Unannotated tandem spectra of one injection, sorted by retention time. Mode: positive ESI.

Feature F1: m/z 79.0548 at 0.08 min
peaks <- data.frame(mz = c(50.0160, 51.0238, 53.0394, 71.3299, 77.0392, 79.0548),
  intensity = c(0.010, 0.061, 0.284, 0.012, 0.088, 1.000))

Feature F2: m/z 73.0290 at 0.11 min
peaks <- data.frame(mz = c(53.0393, 55.0186, 55.0550, 58.0420, 73.0290),
  intensity = c(0.043, 0.062, 1.000, 0.032, 0.986))

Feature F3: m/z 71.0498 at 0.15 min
peaks <- data.frame(mz = c(50.6367, 52.7393, 53.0030, 53.0394, 53.9134, 57.8933, 68.9885, 71.0497),
  intensity = c(0.022, 0.020, 0.090, 0.192, 0.027, 0.020, 0.023, 1.000))

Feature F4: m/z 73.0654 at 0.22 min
peaks <- data.frame(mz = c(55.0550, 55.9351, 56.0503, 56.0583, 71.0298, 73.0653),
  intensity = c(1.000, 0.643, 0.271, 0.079, 0.742, 0.361))

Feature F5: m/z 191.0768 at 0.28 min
peaks <- data.frame(mz = c(62.9824, 84.0812, 122.9245, 130.0862, 173.0297, 191.0766),
  intensity = c(0.124, 0.073, 0.028, 0.035, 0.447, 1.000))

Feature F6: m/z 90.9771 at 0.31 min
peaks <- data.frame(mz = c(56.9655, 65.0392, 68.0078, 71.0000, 77.0136),
  intensity = c(1.000, 0.363, 0.198, 0.995, 0.435))

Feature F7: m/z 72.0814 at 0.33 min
peaks <- data.frame(mz = c(53.0394, 55.0550, 56.0502, 57.0580, 72.0814),
  intensity = c(0.041, 1.000, 0.050, 0.273, 0.775))

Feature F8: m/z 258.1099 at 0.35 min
peaks <- data.frame(mz = c(60.0815, 86.0969, 98.9845, 104.1073, 125.0000, 184.0734, 258.1098),
  intensity = c(0.076, 0.183, 0.026, 1.000, 0.222, 0.104, 0.255))

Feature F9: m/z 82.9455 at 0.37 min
peaks <- data.frame(mz = c(55.0551, 56.0502, 71.0168, 71.0296, 82.9454),
  intensity = c(0.076, 0.016, 0.008, 0.039, 1.000))

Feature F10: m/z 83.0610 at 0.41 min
peaks <- data.frame(mz = c(55.0187, 55.0550, 56.0503, 71.0296, 83.0609),
  intensity = c(0.016, 0.256, 0.032, 0.132, 1.000))

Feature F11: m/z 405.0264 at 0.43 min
peaks <- data.frame(mz = c(62.9824, 80.9484, 87.9774, 103.0134, 131.0081, 132.9873, 147.0027, 154.9691, 236.9981, 258.9802, 289.0404, 361.1866),
  intensity = c(0.098, 0.032, 0.123, 0.102, 0.023, 0.465, 0.045, 0.116, 1.000, 0.062, 0.117, 0.023))

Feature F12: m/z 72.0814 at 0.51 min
peaks <- data.frame(mz = c(53.0394, 55.0186, 55.0550, 56.0502, 57.0580, 72.0814),
  intensity = c(0.041, 0.054, 0.812, 0.044, 0.221, 1.000))

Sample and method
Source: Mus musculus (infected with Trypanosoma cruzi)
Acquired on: Q Exactive
Sample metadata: latitude and longitude as deposited: 35.19 N, 97.44 W; treatment: untreated; material: blood plasma; method: polar C18, positive mode, Q Exactive; extract: methanol (100%); health: acute Chagas disease
Title: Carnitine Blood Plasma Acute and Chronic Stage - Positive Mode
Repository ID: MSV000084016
